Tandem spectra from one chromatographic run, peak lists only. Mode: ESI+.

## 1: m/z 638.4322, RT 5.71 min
88.075 5
88.112 24
223.053 3
271.207 3
279.114 3
335.177 6
453.119 5
509.185 24
551.325 3
565.250 14
621.308 100
638.431 68

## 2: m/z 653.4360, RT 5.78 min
79.058 1
105.069 20
119.045 1
119.086 13
128.077 1
184.070 1
215.138 2
268.269 1
341.207 1
413.268 2
547.367 1
593.352 2
593.371 2
593.416 2
636.367 1
653.439 100

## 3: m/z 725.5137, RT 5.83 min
146.981 3
542.489 59
666.481 100
723.217 2

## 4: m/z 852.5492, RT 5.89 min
184.072 12
647.500 1
669.481 14
793.476 13
834.598 38
852.549 100

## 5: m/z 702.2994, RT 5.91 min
184.073 100
185.077 6

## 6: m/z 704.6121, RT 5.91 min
86.097 2
125.000 6
184.073 100
185.075 42
686.565 8
702.309 4

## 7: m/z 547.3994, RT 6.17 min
69.033 1
81.031 1
83.050 1
99.048 2
111.045 2
119.086 4
129.054 13
135.081 14
145.100 1
267.269 8
339.287 3
377.311 1
395.313 4
413.323 33
529.395 3
547.396 100

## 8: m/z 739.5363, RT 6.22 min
146.981 2
556.505 60
680.497 100

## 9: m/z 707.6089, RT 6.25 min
124.999 3
184.073 100
185.076 31
186.077 9

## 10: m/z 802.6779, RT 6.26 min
86.098 5
184.073 3
198.088 3
219.174 1
619.467 2
715.454 1
731.602 4
743.463 3
744.544 1
784.586 1
802.681 100

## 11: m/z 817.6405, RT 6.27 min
86.097 2
146.984 1
184.072 7
198.088 2
456.264 1
517.309 1
518.321 1
612.499 1
633.480 2
634.488 12
645.471 1
746.561 5
757.472 1
758.476 17
759.568 2
804.547 1
805.534 1
806.547 1
806.574 3
807.571 2
815.001 1
817.636 100

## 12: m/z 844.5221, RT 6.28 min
162.955 1
184.073 2
518.321 2
623.502 1
645.487 7
661.452 2
661.491 1
762.545 1
769.472 2
773.586 1
785.448 21
792.525 1
814.489 1
828.550 2
841.788 1
844.523 100

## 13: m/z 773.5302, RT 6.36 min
184.072 9
185.075 3
186.076 2
195.002 14
198.088 4
503.272 1
579.533 10
584.558 1
601.515 3
758.569 1
764.568 1
765.579 1
771.044 1
773.529 100

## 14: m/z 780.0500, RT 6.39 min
146.981 12
184.072 18
465.235 3
575.501 19
597.483 72
721.476 100
778.035 5

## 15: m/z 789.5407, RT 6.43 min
184.073 11
185.075 2
343.190 1
478.328 12
502.290 1
502.328 8
526.329 7
527.333 1
575.499 2
600.504 2
637.423 1
649.430 1
661.422 4
661.921 3
730.494 4
737.450 1
761.443 2
772.531 2
785.439 1
786.998 2
787.487 1
789.543 100

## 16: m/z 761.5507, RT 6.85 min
86.097 3
124.999 7
184.072 100
185.075 44
497.341 2
759.135 10

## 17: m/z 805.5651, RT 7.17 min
86.098 1
184.072 4
502.327 5
503.329 1
504.344 1
506.360 6
507.360 2
600.542 1
603.531 3
622.489 1
622.534 1
663.438 3
663.938 1
664.259 1
665.444 1
745.498 1
746.516 6
746.548 1
765.476 1
776.038 1
802.990 1
805.572 100

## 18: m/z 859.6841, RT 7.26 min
146.981 5
654.549 10
675.528 11
676.532 76
799.523 8
800.525 100
856.830 3
859.680 30

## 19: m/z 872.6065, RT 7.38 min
146.981 1
184.073 1
667.561 2
689.546 11
813.539 14
814.623 1
872.613 100

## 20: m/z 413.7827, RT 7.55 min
86.097 3
124.999 3
163.015 4
321.209 100
322.212 9
323.225 12
339.220 23
341.235 3
413.784 28

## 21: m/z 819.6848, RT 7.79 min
146.980 1
184.071 24
599.588 1
612.603 1
626.581 2
636.536 2
636.575 1
636.625 2
750.577 1
759.528 1
760.532 9
760.616 5
761.588 1
790.105 1
809.644 1
810.620 1
816.999 1
817.068 1
819.690 100

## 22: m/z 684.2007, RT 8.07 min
147.065 1
207.031 1
221.084 5
225.043 1
266.998 2
281.050 3
285.011 1
295.102 1
299.059 1
300.286 1
341.016 18
355.069 12
359.029 3
400.985 3
415.035 1
429.088 29
474.999 1
489.054 1
666.637 5
667.179 1
681.988 1
684.202 100

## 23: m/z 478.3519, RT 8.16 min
70.065 7
88.076 59
88.112 100
391.289 11
478.353 39

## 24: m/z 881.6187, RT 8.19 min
640.598 7
764.590 20
822.630 2
823.663 60
881.620 100

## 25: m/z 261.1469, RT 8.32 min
98.975 100
99.979 25
116.987 4
140.001 32
141.004 20
141.038 4
158.995 8
159.031 21
159.997 9
160.035 22
177.043 5
178.045 4
200.058 8
200.925 2
200.969 3
201.003 2
201.025 2
201.061 9
201.093 3
220.091 3
242.971 5

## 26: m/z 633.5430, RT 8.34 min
252.268 1
253.270 1
264.268 6
265.271 4
282.277 1
283.282 1
411.347 1
601.553 1
603.624 1
615.620 2
631.488 1
633.540 100

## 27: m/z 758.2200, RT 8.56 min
147.065 2
149.044 1
184.072 5
207.031 1
221.083 4
225.043 1
266.998 1
281.050 17
295.102 1
299.061 3
326.965 1
341.017 7
355.069 6
359.027 1
415.035 6
429.087 11
475.001 1
503.106 14
741.194 1
755.778 1
758.220 100

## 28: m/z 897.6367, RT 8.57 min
654.615 3
762.631 1
778.606 12
780.612 4
812.606 3
837.682 41
839.633 1
839.692 13
894.801 1
897.639 100

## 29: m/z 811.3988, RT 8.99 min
184.072 18
185.075 3
606.550 2
627.530 1
628.532 4
693.349 1
709.377 39
710.549 1
752.527 8
811.404 100

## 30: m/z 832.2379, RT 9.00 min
147.064 1
184.072 2
207.031 1
221.083 4
239.095 1
266.997 1
281.050 7
295.101 1
299.060 2
341.017 2
355.069 26
359.028 1
400.984 1
415.035 3
429.087 4
489.053 1
503.106 4
577.123 2
649.513 2
773.507 2
815.212 1
832.238 100

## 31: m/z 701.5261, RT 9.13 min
184.072 1
399.307 1
400.309 1
581.538 1
608.566 3
701.523 100

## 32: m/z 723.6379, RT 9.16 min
59.062 14
323.195 2
341.204 7
355.222 4
397.271 2
398.280 3
399.279 4
495.258 3
509.514 3
540.478 2
551.326 5
607.389 5
625.509 3
663.453 20
665.648 3
681.620 6
705.501 3
705.691 3
706.502 4
721.231 2
721.332 3
723.633 100

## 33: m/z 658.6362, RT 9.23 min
360.350 20
640.626 100
658.646 42

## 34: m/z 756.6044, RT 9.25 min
184.073 1
337.240 20
355.250 6
397.292 2
416.308 1
636.534 1
696.584 36
714.598 1
756.605 100

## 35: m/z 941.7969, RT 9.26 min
184.072 21
337.240 1
604.534 1
657.522 1
663.638 1
671.536 1
685.563 4
696.577 1
881.558 2
906.765 3
938.755 1
941.800 100

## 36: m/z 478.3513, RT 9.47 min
88.076 19
88.112 100
460.224 3
478.348 12

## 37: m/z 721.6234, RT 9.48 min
59.061 9
184.071 6
397.276 15
451.221 6
469.198 4
580.543 16
595.336 12
623.480 3
661.580 4
661.862 6
719.169 3
721.624 100

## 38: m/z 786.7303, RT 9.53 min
184.072 16
530.490 1
784.193 1
786.729 100

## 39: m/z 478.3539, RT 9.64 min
88.076 15
88.113 100
478.353 17

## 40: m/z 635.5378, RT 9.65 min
267.192 15
369.352 1
495.805 1
575.576 1
583.046 1
585.594 1
603.597 2
617.606 2
618.429 1
633.362 1
633.486 1
635.535 100

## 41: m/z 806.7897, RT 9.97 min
184.072 5
507.442 15
509.456 19
521.452 6
522.523 49
533.453 19
535.470 30
536.542 4
537.487 8
540.531 6
547.468 26
549.486 13
550.553 8
561.488 11
563.501 34
575.503 19
577.518 17
603.536 5
623.500 5
747.498 6
788.784 23
806.792 100

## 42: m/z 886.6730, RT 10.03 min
184.073 1
566.519 1
587.472 1
611.487 1
868.810 2
869.717 3
883.960 1
886.673 100

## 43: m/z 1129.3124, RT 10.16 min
147.064 1
221.084 4
281.050 3
282.051 1
295.101 3
341.016 2
355.067 10
356.068 3
359.036 2
415.036 1
416.036 1
429.090 11
430.091 5
503.105 2
504.109 2
651.146 2
908.842 1
1027.832 4
1087.727 3
1102.909 1
1112.282 3
1129.313 100

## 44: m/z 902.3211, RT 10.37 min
184.070 4
573.474 6
578.519 5
580.527 5
596.852 4
597.862 31
598.862 5
601.516 13
602.519 23
603.525 38
604.535 10
605.537 15
607.561 7
608.564 4
613.889 22
614.893 14
628.526 4
629.542 8
885.782 20
891.734 19
891.759 7
902.316 100

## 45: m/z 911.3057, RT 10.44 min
605.840 2
606.846 23
607.852 27
608.859 24
609.864 19
610.870 14
611.876 11
612.884 7
613.888 2
623.497 1
879.740 8
893.858 1
911.306 100

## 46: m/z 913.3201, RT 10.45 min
591.534 1
592.536 2
607.851 3
608.859 29
609.865 36
610.871 27
611.877 18
612.884 12
613.888 4
626.520 1
896.776 1
913.317 100

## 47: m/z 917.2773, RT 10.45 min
611.878 15
612.883 100
613.890 73
614.893 10

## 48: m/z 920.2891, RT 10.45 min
611.877 1
612.884 2
613.889 8
614.893 18
615.896 21
616.898 1
631.847 1
632.852 1
917.314 1
920.289 100

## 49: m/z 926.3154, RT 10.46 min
579.531 2
580.531 1
581.538 1
597.487 2
601.515 1
603.530 2
604.536 1
605.544 2
606.549 1
607.562 5
613.887 2
625.513 1
626.521 1
627.531 3
629.544 1
634.865 2
635.861 1
653.545 2
868.742 1
909.782 3
923.302 16
926.315 100

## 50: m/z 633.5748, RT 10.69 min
123.117 1
252.267 1
253.271 1
264.268 16
265.002 2
265.271 12
278.281 1
279.288 1
282.277 3
283.282 2
368.390 1
369.397 1
592.314 1
603.626 1
615.624 4
631.603 1
633.580 100

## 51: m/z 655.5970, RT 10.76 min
109.101 1
121.100 1
135.117 1
147.117 1
149.131 1
161.132 1
215.177 1
243.209 1
257.226 1
259.241 1
261.258 1
286.254 1
287.255 19
369.351 11
370.353 5
653.483 1
655.598 100

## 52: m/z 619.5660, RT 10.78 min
250.251 2
251.256 2
252.267 2
253.270 1
264.267 18
265.271 14
282.277 3
283.282 2
355.375 1
525.898 1
589.609 2
601.608 6
617.587 1
619.563 100

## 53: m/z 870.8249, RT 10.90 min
567.523 1
568.527 1
579.530 3
580.536 13
581.538 33
582.541 45
583.544 30
601.512 3
870.825 100

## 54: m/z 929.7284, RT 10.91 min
601.513 3
605.551 2
607.559 3
869.802 3
871.768 61
911.959 1
926.820 3
929.726 100

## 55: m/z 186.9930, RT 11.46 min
55.055 5
60.083 2
67.936 2
83.087 2
104.991 100
127.076 4
127.955 35
131.085 4
145.094 5
169.965 45
172.099 3
186.994 26

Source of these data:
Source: Ovis aries
Dose: none
Treatment: untreated control
Material: plasma
Project: Metabolomics Workbench ST000686 - GNPS - Lipodomics and Gestational bisphenol A (BPA) exposure
Tags: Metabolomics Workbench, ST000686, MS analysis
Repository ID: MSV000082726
